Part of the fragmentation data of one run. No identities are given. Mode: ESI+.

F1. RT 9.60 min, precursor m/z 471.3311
```text
231.9401/6.8
339.1717/5.3
400.9951/5.8
452.3201/4.6
456.4549/4.8
467.9748/6.3
468.3649/4.0
468.4287/9.4
468.5187/5.3
469.3419/7.6
469.4257/4.6
471.3317/100.0
```

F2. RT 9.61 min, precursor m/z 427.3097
```text
83.0867/75.0
90.9668/54.6
90.9799/100.0
193.0896/45.4
247.1475/43.2
307.0724/52.3
316.1391/43.2
371.1025/45.4
384.3501/36.4
404.9886/54.6
410.1477/70.5
425.0322/50.0
425.1801/52.3
425.2136/50.0
425.2719/50.0
```

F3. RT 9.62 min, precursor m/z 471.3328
```text
80.0587/86.7
153.0404/63.4
176.0462/100.0
177.1118/80.0
179.1101/96.7
259.2402/76.7
311.1281/66.7
409.1736/96.7
425.3158/53.3
427.2560/63.4
455.3268/60.0
468.3251/80.0
468.4241/56.7
469.1436/63.4
469.2608/60.0
```

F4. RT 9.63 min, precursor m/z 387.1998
```text
89.0582/3.2
111.0811/2.9
136.0413/4.1
207.2143/2.6
217.8981/4.1
227.2207/5.1
276.7191/4.9
296.3359/5.1
329.2469/2.8
341.1311/3.2
341.1891/9.9
371.2255/5.7
383.2842/6.0
384.6947/2.6
385.2588/36.5
387.1973/100.0
```

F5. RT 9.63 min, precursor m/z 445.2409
```text
90.9793/3.5
134.0835/3.1
165.0833/2.6
175.1294/2.6
199.9345/7.4
243.9397/4.4
260.0870/2.6
272.9673/3.9
288.2908/5.1
308.2648/2.5
326.2463/2.6
399.2393/5.4
426.0573/2.6
442.3568/2.3
443.2966/15.5
443.3228/11.2
445.2431/100.0
```

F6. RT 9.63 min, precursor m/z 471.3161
```text
118.0935/50.0
162.0074/54.3
175.1295/63.1
177.1638/60.9
231.2056/67.4
256.1723/43.5
301.1438/47.8
307.1123/39.1
329.1993/50.0
332.9852/45.7
349.2307/52.2
379.2717/50.0
409.1797/43.5
440.2302/58.7
468.5458/76.1
469.2170/60.9
469.3454/100.0
469.4371/36.9
```

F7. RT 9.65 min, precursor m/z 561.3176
```text
124.0381/5.4
281.2967/15.7
282.2771/41.7
299.1485/7.6
299.3046/7.3
310.3060/33.9
330.8469/5.4
405.3241/7.9
411.2748/11.4
435.3557/6.0
443.2607/7.9
455.7542/11.4
457.2835/11.9
497.3197/9.2
515.3341/19.0
516.3389/11.1
556.0519/7.0
559.1351/9.2
559.2294/7.0
559.3776/70.8
559.5103/34.4
561.3230/100.0
```

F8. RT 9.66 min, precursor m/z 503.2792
```text
87.0415/6.2
152.0463/3.7
156.0403/4.8
158.9993/6.2
209.1097/5.0
261.1382/4.5
358.4160/9.5
416.2180/3.5
420.2675/4.3
439.2358/5.8
457.2754/3.3
458.2767/5.0
500.5908/4.5
501.3054/10.9
501.3430/20.5
501.4184/3.5
501.7263/3.3
503.2830/100.0
```

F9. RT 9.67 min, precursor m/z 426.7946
```text
82.9423/32.8
133.0865/36.1
147.0971/29.5
158.1897/39.4
190.8958/29.5
291.2141/37.7
328.2768/41.0
355.1473/31.2
386.9784/100.0
405.9688/68.8
424.4468/37.7
```

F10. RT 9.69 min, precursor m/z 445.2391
```text
75.0457/5.6
80.9440/3.9
107.9666/5.4
159.0005/3.4
176.0326/3.6
177.0153/3.9
341.1845/3.7
341.2079/5.3
399.2447/6.7
443.2563/5.1
443.3032/5.1
443.3422/10.7
445.2400/100.0
```

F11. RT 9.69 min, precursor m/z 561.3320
```text
90.9727/3.4
124.1243/4.1
162.9043/4.2
169.0485/3.2
226.1408/4.2
282.2858/12.7
310.3159/8.5
327.3376/4.5
382.2358/4.1
393.2383/3.5
430.2764/3.2
437.2039/3.7
470.3155/3.2
515.3129/13.5
516.3247/5.2
558.3054/3.8
558.3359/4.2
558.9796/5.8
559.3829/79.3
559.5220/9.2
559.7740/4.8
561.3294/100.0
```

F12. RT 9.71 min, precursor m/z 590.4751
```text
120.0887/8.2
124.0058/7.6
263.1729/7.2
304.2593/6.5
310.3080/7.9
313.2980/11.3
365.2484/7.9
378.9348/7.9
400.9593/11.3
466.2287/8.6
475.0036/7.2
558.0236/14.8
572.3598/8.9
586.5529/6.9
587.4200/13.4
587.5483/100.0
587.9252/7.6
588.1987/7.6
588.3843/41.6
588.5554/59.1
588.8928/8.6
590.4789/81.1
```

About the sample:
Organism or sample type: Homo sapiens
Mass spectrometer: maXis
Preparation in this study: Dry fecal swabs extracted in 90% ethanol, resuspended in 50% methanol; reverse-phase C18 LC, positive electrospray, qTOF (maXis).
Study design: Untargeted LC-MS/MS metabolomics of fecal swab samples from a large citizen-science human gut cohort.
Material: feces
Clinical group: healthy
Extract: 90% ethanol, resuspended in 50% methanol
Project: AmericanGut3K dataset
MassIVE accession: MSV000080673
